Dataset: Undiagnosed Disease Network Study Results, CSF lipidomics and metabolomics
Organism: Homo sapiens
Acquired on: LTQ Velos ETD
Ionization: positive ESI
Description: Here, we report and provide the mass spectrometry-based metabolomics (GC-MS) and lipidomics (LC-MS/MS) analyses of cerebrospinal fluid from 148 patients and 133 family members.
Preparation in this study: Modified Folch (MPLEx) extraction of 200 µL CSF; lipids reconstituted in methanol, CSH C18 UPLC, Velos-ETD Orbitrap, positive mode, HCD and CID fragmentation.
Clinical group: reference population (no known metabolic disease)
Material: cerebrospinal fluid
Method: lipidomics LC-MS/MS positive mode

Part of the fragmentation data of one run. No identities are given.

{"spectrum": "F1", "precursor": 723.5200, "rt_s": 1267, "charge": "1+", "peaks": [[124.9994, 2], [133.0863, 4], [146.9825, 3], [150.1826, 2], [156.8112, 2], [165.0854, 1], [184.0740, 100], [185.0775, 28], [186.0782, 16], [218.7739, 1], [218.7823, 1], [242.0398, 1], [247.2046, 3], [255.1358, 1], [255.2667, 2], [277.9256, 2], [346.0790, 2], [348.7411, 1], [355.2846, 2], [539.4313, 2], [547.8912, 2], [552.3493, 3], [554.0059, 2], [625.3078, 2], [684.7360, 2]]}

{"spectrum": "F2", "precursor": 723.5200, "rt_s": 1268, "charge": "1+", "peaks": [[184.0406, 100], [184.9897, 37], [186.0918, 21], [309.2259, 3], [335.2750, 4], [336.2695, 2], [425.0863, 3], [459.2339, 2], [466.1328, 3], [533.3698, 3], [561.5345, 4], [579.5264, 3], [593.3610, 7], [598.7683, 11], [599.5240, 30], [625.5297, 13], [633.5660, 12], [635.3884, 5], [637.9362, 2], [638.9058, 2], [642.6100, 3], [649.3743, 3], [661.4477, 3], [662.8303, 10], [663.7380, 21], [664.5657, 26], [665.4758, 10], [680.2748, 3], [687.3389, 3], [688.4739, 2], [691.4935, 4], [704.7015, 10], [705.4910, 56], [706.4866, 55], [711.8561, 3], [714.1541, 3]]}

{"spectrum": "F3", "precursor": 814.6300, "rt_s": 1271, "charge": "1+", "peaks": [[184.0411, 100], [185.0271, 25], [186.0578, 7], [525.4714, 1], [526.3423, 1], [754.5735, 1], [755.5737, 6], [771.5342, 4], [796.5954, 2]]}

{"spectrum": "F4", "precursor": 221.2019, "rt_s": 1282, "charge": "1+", "peaks": [[113.1293, 5], [136.0757, 9], [151.1416, 8], [161.1604, 18], [161.9912, 7], [165.0973, 13], [173.1464, 5], [175.1748, 14], [177.1497, 9], [193.2207, 12], [203.2292, 100], [204.1243, 34]]}

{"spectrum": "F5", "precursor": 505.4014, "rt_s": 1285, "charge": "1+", "peaks": [[221.0536, 3], [223.0204, 3], [235.1344, 2], [281.1164, 8], [282.2397, 6], [283.1140, 5], [299.1461, 4], [301.0812, 3], [343.1205, 2], [355.1336, 3], [362.3088, 8], [364.3643, 11], [373.1811, 2], [399.9415, 3], [403.9698, 4], [416.1539, 3], [417.0775, 6], [420.1893, 2], [421.1107, 3], [438.9594, 2], [443.3478, 4], [445.3045, 5], [446.4771, 4], [447.2552, 9], [449.3816, 3], [451.9374, 2], [461.0042, 3], [462.4217, 2], [463.4640, 3], [469.3459, 4], [470.1487, 3], [484.7766, 3], [487.3432, 35], [488.2882, 13], [497.0417, 52], [505.3951, 100]]}

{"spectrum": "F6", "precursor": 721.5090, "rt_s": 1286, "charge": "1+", "peaks": [[184.0505, 100], [185.0981, 9], [313.0755, 2], [323.0511, 2], [379.1925, 2], [419.3900, 2], [433.4486, 3], [441.2893, 3], [461.3467, 4], [519.5540, 2], [533.4524, 3], [551.2576, 3], [555.3178, 3], [563.5715, 3], [571.3738, 4], [580.0916, 3], [591.3589, 7], [597.6727, 4], [609.5438, 2], [621.3666, 4], [627.4595, 3], [633.5780, 4], [636.2779, 4], [639.4087, 2], [647.4173, 4], [661.5991, 19], [663.5529, 8], [677.3414, 5], [678.5476, 4], [685.4488, 3], [686.4334, 3], [687.5677, 3], [700.4954, 3], [702.6568, 3], [703.5053, 15], [704.3541, 10]]}

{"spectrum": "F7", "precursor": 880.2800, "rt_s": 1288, "peaks": [[163.0613, 5], [207.0700, 1], [223.0648, 2], [237.0805, 100], [238.0811, 26], [239.0772, 22], [281.0525, 1], [311.0993, 7], [312.1004, 2], [313.0970, 3]]}

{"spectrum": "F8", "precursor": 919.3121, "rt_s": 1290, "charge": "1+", "peaks": [[311.2612, 11], [465.2941, 12], [485.2570, 8], [492.4871, 29], [530.5592, 7], [546.4785, 7], [613.6714, 11], [649.3650, 7], [714.4482, 10], [728.5786, 9], [733.6727, 12], [739.7089, 8], [743.5511, 8], [753.6334, 9], [768.8039, 64], [769.7700, 47], [790.5491, 7], [818.6784, 88], [831.5665, 8], [834.5192, 100], [837.7149, 7], [841.7169, 14], [845.6901, 16], [855.6152, 13], [856.4050, 13], [858.6122, 63], [859.6866, 57], [860.7582, 31], [861.8137, 20], [869.8280, 20], [874.7193, 7], [883.5977, 12], [887.6969, 10], [892.2275, 7], [901.2417, 23], [901.9767, 19]]}

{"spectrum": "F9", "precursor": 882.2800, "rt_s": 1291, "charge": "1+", "peaks": [[163.0612, 6], [165.0580, 2], [207.0695, 2], [208.0709, 1], [223.0642, 4], [224.0661, 1], [225.0602, 2], [237.0804, 100], [238.0809, 40], [239.0770, 57], [240.0779, 10], [241.0733, 4], [283.0486, 1], [311.0991, 4], [312.1014, 2], [313.0972, 5], [314.0961, 2]]}

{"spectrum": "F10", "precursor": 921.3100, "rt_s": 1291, "peaks": [[359.0095, 18], [417.1902, 12], [492.5283, 30], [518.4841, 13], [579.4366, 18], [591.5095, 10], [621.5722, 22], [668.5238, 13], [717.2801, 10], [736.4220, 13], [768.7432, 15], [775.4927, 10], [783.9346, 10], [793.9776, 22], [800.8403, 29], [801.7047, 25], [802.8851, 13], [808.4482, 14], [819.8062, 56], [820.7681, 39], [823.6857, 17], [826.7682, 13], [835.8497, 31], [836.7107, 20], [838.7683, 11], [839.7659, 11], [847.2687, 13], [860.5020, 25], [861.5841, 100], [862.7077, 32], [865.6995, 11], [882.7772, 15], [885.6218, 19], [902.9337, 38], [903.8611, 25], [904.6939, 13]]}

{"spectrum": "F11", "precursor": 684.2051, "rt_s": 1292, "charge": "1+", "peaks": [[147.0663, 8], [149.0456, 27], [167.0563, 3], [207.0334, 8], [209.0123, 2], [221.0854, 47], [223.0647, 7], [225.0441, 27], [239.0962, 13], [266.2851, 1], [267.0002, 8], [281.0526, 18], [285.0110, 17], [295.1046, 3], [299.0631, 12], [324.9881, 2], [326.9660, 1], [341.0194, 100], [342.9983, 2], [344.9787, 1], [355.0716, 65], [359.0303, 71], [400.9864, 15], [415.0393, 3], [418.9971, 4], [429.0906, 38], [475.0055, 7], [489.0592, 2]]}

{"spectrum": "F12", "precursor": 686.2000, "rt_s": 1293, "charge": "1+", "peaks": [[147.0663, 13], [149.0455, 49], [151.0422, 8], [207.0326, 11], [221.0853, 64], [222.0859, 17], [223.0809, 22], [225.0443, 37], [226.0443, 10], [227.0397, 13], [239.0963, 17], [266.9997, 11], [281.0519, 20], [282.0529, 9], [283.0496, 12], [285.0113, 21], [286.0122, 10], [287.0078, 11], [299.0629, 15], [301.0609, 10], [341.0191, 94], [342.0195, 49], [343.0171, 100], [355.0712, 60], [356.0719, 33], [357.0691, 66], [359.0302, 71], [360.0307, 40], [361.0279, 71], [400.9861, 9], [401.9852, 8], [402.9840, 19], [429.0911, 22], [430.0906, 22], [431.0885, 44], [477.0032, 10]]}

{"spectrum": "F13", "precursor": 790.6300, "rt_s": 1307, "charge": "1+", "peaks": [[125.0005, 4], [184.0742, 100], [185.0777, 24], [186.0784, 10], [790.6206, 2]]}

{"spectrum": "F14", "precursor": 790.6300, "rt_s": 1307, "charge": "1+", "peaks": [[184.0154, 100], [185.0341, 26], [186.0141, 9], [747.5891, 3], [790.6219, 18]]}

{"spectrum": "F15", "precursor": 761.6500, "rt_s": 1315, "peaks": [[184.0677, 100], [185.0282, 18], [186.0641, 3], [742.7536, 13], [743.7406, 6]]}

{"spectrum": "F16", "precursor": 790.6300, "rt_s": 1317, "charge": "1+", "peaks": [[184.0607, 100], [185.0324, 28], [186.0349, 10], [666.6474, 2], [790.6325, 9]]}

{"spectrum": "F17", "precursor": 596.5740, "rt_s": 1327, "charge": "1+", "peaks": [[308.2418, 6], [314.0968, 5], [321.1093, 7], [355.3392, 14], [356.2827, 5], [358.4251, 8], [367.4459, 5], [377.2110, 5], [412.3062, 7], [422.2967, 5], [439.2575, 5], [447.0174, 6], [459.1282, 10], [467.4545, 20], [482.3936, 7], [508.5996, 10], [511.2263, 7], [520.5776, 10], [522.7205, 13], [523.4655, 32], [534.2923, 6], [535.7566, 9], [536.4655, 29], [538.3795, 26], [539.3218, 7], [549.8030, 5], [552.0052, 5], [553.1073, 8], [560.0871, 7], [561.3651, 14], [566.1186, 9], [577.6220, 23], [578.4235, 54], [579.4411, 100], [585.7947, 6], [587.5679, 26]]}

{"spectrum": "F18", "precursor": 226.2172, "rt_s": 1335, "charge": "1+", "peaks": [[72.0860, 10], [83.1009, 2], [86.0663, 100], [122.1638, 3], [124.0779, 2], [127.1478, 4], [136.1703, 4], [138.0602, 2], [141.1186, 51], [150.1886, 19], [152.0229, 3], [155.1907, 4], [166.0863, 66], [167.1398, 62], [168.1652, 19], [169.2137, 12], [180.2168, 4], [184.2018, 7], [193.2264, 3], [208.1868, 24], [209.2067, 9]]}

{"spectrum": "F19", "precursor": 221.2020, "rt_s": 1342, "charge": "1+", "peaks": [[109.1182, 6], [123.1198, 7], [125.1270, 7], [137.1269, 6], [161.1543, 16], [162.1439, 8], [164.0699, 9], [165.2064, 7], [177.2271, 8], [179.0552, 23], [180.1098, 8], [193.1427, 8], [203.2072, 100], [204.2168, 21]]}

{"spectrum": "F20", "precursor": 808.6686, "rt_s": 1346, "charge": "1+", "peaks": [[146.9820, 11], [149.1542, 4], [155.8722, 5], [184.0742, 100], [185.0778, 35], [186.0776, 17], [187.0827, 5], [221.1625, 5], [262.2562, 11], [264.2721, 6], [332.6790, 4], [507.2821, 5], [571.2067, 5], [585.4466, 4], [625.5762, 46], [749.5688, 15]]}

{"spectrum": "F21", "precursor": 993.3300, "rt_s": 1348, "peaks": [[239.2861, 10], [339.1788, 8], [395.2734, 11], [547.2007, 7], [619.4797, 7], [647.1935, 9], [659.3671, 7], [763.7805, 7], [795.9669, 7], [803.5454, 10], [821.7866, 10], [827.7674, 16], [830.9294, 13], [831.7791, 10], [843.6378, 20], [847.8493, 10], [853.8435, 9], [864.8887, 13], [892.7421, 10], [905.0586, 16], [907.6964, 53], [908.7543, 36], [910.4907, 7], [932.8627, 24], [933.5672, 21], [934.6340, 18], [935.9459, 19], [955.0211, 7], [956.7827, 7], [957.5360, 7], [968.0585, 11], [974.0403, 15], [974.8553, 26], [975.8737, 100], [976.8328, 19], [985.2263, 10]]}

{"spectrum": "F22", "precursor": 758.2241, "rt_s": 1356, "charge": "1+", "peaks": [[147.0664, 18], [149.0456, 59], [167.0562, 8], [207.0335, 9], [209.0138, 2], [221.0854, 47], [223.0648, 4], [225.0441, 26], [239.0962, 14], [267.0005, 6], [281.0526, 100], [283.0308, 1], [285.0110, 11], [295.1047, 3], [299.0631, 64], [324.9881, 2], [326.9671, 10], [341.0194, 68], [344.9781, 15], [355.0717, 47], [359.0303, 47], [400.9856, 4], [415.0388, 56], [418.9957, 2], [429.0906, 17], [460.9533, 2], [475.0052, 7], [503.1094, 5]]}

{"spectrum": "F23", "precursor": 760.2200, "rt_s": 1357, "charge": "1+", "peaks": [[147.0662, 20], [149.0455, 85], [151.0420, 9], [184.0742, 34], [207.0331, 10], [221.0852, 57], [222.0858, 15], [223.0808, 10], [225.0440, 35], [226.0443, 9], [239.0961, 17], [281.0524, 100], [282.0529, 42], [283.0497, 34], [285.0107, 12], [299.0630, 66], [300.0633, 27], [301.0604, 24], [326.9673, 9], [341.0191, 57], [342.0193, 34], [343.0174, 33], [344.9774, 11], [346.9755, 9], [355.0715, 38], [356.0721, 21], [357.0694, 21], [359.0304, 37], [360.0309, 21], [361.0280, 21], [415.0385, 35], [416.0392, 33], [417.0365, 36], [429.0904, 10], [430.0904, 9], [431.0898, 12]]}

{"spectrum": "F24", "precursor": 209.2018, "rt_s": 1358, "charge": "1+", "peaks": [[121.1360, 2], [124.1117, 8], [135.1669, 1], [138.1561, 1], [149.1561, 13], [151.1658, 2], [152.1298, 16], [153.1734, 6], [163.0448, 2], [167.0505, 12], [167.9008, 2], [182.1884, 24], [191.0800, 25], [192.1816, 12], [209.2056, 100]]}

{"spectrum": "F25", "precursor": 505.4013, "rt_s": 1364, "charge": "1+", "peaks": [[123.0845, 2], [151.1307, 2], [213.2368, 2], [249.2083, 2], [253.1561, 4], [261.1664, 2], [277.0666, 2], [281.1981, 2], [323.3444, 2], [355.1184, 2], [356.9688, 2], [377.2855, 2], [385.2817, 2], [390.0725, 2], [393.3867, 2], [405.3478, 2], [407.3399, 10], [415.2707, 3], [417.1897, 4], [420.2705, 4], [428.1768, 2], [431.2200, 2], [443.4865, 2], [445.4308, 5], [446.0876, 5], [447.1528, 10], [448.2086, 3], [449.1372, 2], [459.4025, 2], [469.3415, 5], [487.4250, 30], [488.3239, 13], [496.8143, 36], [497.4889, 17], [499.3875, 4], [505.4060, 100]]}

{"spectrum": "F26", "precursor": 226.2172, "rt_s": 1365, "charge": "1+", "peaks": [[123.1029, 24], [128.1437, 4], [143.1748, 3], [150.1872, 26], [166.1565, 100], [167.1895, 91], [180.2184, 6], [184.2362, 15], [185.0460, 2], [194.2310, 3], [208.2544, 33], [209.1516, 16]]}

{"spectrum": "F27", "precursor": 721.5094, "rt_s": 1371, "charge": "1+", "peaks": [[183.8161, 33], [184.0741, 100], [209.2087, 35], [346.4103, 30], [355.2191, 34], [383.6554, 35], [465.2688, 40], [596.5161, 29]]}

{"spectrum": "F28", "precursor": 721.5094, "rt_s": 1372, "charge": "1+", "peaks": [[183.8167, 13], [309.3253, 8], [325.2252, 10], [345.2405, 8], [385.1701, 9], [399.1068, 12], [483.3964, 13], [519.0386, 11], [535.2230, 11], [559.2996, 9], [591.5099, 43], [595.4722, 9], [603.8384, 8], [607.6781, 10], [623.5880, 13], [627.5393, 9], [631.4567, 8], [633.0320, 16], [633.9073, 11], [636.2008, 8], [647.4983, 12], [660.6929, 15], [661.6030, 55], [662.4186, 15], [663.3908, 41], [664.0577, 8], [665.7211, 9], [675.6447, 15], [677.3907, 10], [685.5595, 18], [686.6522, 11], [689.5151, 14], [702.8022, 37], [703.7053, 100], [704.4511, 42], [712.6871, 9]]}

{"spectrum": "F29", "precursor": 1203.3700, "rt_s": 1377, "peaks": [[281.0082, 9], [529.0987, 7], [586.4009, 9], [635.2725, 9], [700.5555, 8], [771.4047, 6], [835.6557, 42], [836.7519, 35], [837.8800, 23], [839.5473, 21], [840.6256, 19], [844.5742, 7], [847.0020, 9], [873.6241, 12], [876.7939, 8], [898.7926, 10], [904.7249, 11], [937.8588, 9], [982.7325, 14], [991.4601, 19], [1015.7917, 14], [1019.6162, 20], [1071.5883, 7], [1100.4612, 25], [1102.7621, 16], [1117.8466, 25], [1118.7333, 24], [1130.6384, 15], [1136.6194, 8], [1143.6305, 36], [1144.3721, 8], [1145.9207, 33], [1167.6998, 9], [1184.6709, 35], [1185.7655, 100], [1194.0414, 15]]}

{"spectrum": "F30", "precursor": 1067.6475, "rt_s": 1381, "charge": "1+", "peaks": [[117.8948, 1], [145.0148, 1], [153.1932, 1], [199.8794, 1], [201.0187, 2], [221.9661, 1], [223.1045, 1], [267.9437, 1], [274.9043, 2], [281.7249, 1], [310.6883, 1], [340.7619, 1], [365.2421, 1], [475.2266, 2], [531.0748, 1], [550.8068, 1], [646.5474, 2], [672.9656, 1], [731.2413, 2], [787.3332, 13], [789.8132, 1], [843.3967, 71], [899.4595, 96], [955.5223, 100], [1011.5869, 24]]}
